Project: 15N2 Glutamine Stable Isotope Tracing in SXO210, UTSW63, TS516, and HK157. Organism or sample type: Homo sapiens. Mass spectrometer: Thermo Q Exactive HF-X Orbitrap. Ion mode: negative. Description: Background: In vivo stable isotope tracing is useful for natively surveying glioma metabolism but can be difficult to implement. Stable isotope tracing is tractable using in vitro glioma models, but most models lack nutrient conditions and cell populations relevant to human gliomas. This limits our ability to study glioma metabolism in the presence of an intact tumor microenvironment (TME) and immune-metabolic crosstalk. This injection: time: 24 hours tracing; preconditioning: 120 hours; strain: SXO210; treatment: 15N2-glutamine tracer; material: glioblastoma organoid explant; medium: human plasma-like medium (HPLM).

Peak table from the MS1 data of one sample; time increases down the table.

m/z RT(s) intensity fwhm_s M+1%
156.991 826 1.1e6 5 -
119.060 826 1.1e5 8 -
116.072 826 6.3e4 35 -
238.892 828 9.3e5 15 -
94.993 828 6.6e5 8 -
194.910 828 8.6e4 9 -
121.033 829 1.6e5 7 -
260.874 829 1.2e5 10 -
271.105 829 7.3e4 22 -
99.009 829 6.8e4 8 -
165.007 830 2.4e5 7 -
119.032 830 7.7e4 8 -
154.966 830 6.6e4 12 -
165.016 831 9.7e5 6 10
238.870 831 5.9e4 36 -
209.934 831 5.7e4 17 -
99.006 832 9.8e5 23 -
124.004 832 6.1e4 35 -
300.491 832 5.6e4 83 -
106.041 833 2.0e5 7 -
133.014 833 1.2e5 23 -
164.463 833 6.7e4 22 -
130.051 833 6.5e4 12 -
199.134 833 6.3e4 29 -
212.971 833 6.1e4 9 -
165.002 835 2.4e5 20 -
165.037 835 2.0e5 6 -
490.841 835 5.7e4 66 -
165.027 836 2.6e5 6 -
120.035 836 1.6e5 39 -
165.036 837 2.5e5 8 -
77.040 837 2.4e5 13 -
159.066 837 8.0e4 97 -
155.038 837 6.4e4 43 -
99.009 837 6.0e4 9 -
356.898 837 6.0e4 44 -
278.929 837 5.9e4 68 -
94.993 838 7.5e5 10 -
165.984 838 8.7e4 5 -
181.014 838 7.9e4 18 -
103.040 838 7.0e4 14 -
121.054 839 3.8e5 13 -
83.025 839 1.1e5 8 -
299.002 839 1.0e5 47 -
165.015 840 8.4e5 14 -
101.024 840 3.5e5 91 -
165.032 840 2.5e5 22 -
121.032 840 2.4e5 24 -
164.981 841 1.2e6 9 -
261.073 841 6.1e4 44 -
80.917 841 6.1e4 36 -
291.084 841 6.0e4 15 -
94.993 843 7.6e5 7 -
166.024 843 1.4e5 9 -
121.027 844 1.7e5 23 -
89.026 844 7.2e4 18 -
237.092 844 6.7e4 32 -
328.925 845 8.0e5 112 -
292.959 846 3.2e5 68 -
121.038 846 9.6e4 40 -
117.056 846 7.3e4 23 -
164.941 846 5.9e4 36 -
94.993 847 7.9e5 3 -
119.059 847 1.5e5 27 -
72.993 847 1.1e5 15 -
187.098 847 5.7e4 66 -
155.947 847 5.7e4 27 -
165.059 848 1.2e6 6 -
99.007 848 8.9e5 5 -
126.020 850 9.5e4 12 -
165.002 851 1.9e5 14 -
164.464 851 6.5e4 14 -
165.578 851 6.4e4 14 -
163.004 851 6.0e4 28 -
147.030 851 5.9e4 47 -
77.040 852 2.4e5 12 -
119.011 852 1.2e5 8 -
127.001 852 7.1e4 37 -
313.053 852 6.9e4 15 -
392.918 852 6.8e4 39 -
550.862 852 6.6e4 36 -
154.966 852 6.3e4 22 -
164.979 853 9.8e5 6 -
165.058 853 9.6e5 5 -
196.970 853 1.7e5 32 -
196.904 853 7.5e4 36 -
438.900 853 6.9e4 22 -
165.032 854 2.2e5 22 -
76.970 854 1.6e5 9 -
408.900 854 1.5e5 60 -
238.994 854 1.1e5 47 -
196.983 854 7.2e4 21 -
240.871 854 5.8e4 50 -
165.026 855 3.0e5 7 -
74.025 855 2.8e5 52 -
121.026 855 1.8e5 22 -
352.925 855 1.0e5 74 -
157.006 855 7.7e4 43 -
137.035 855 7.0e4 16 -
143.021 855 5.8e4 17 -
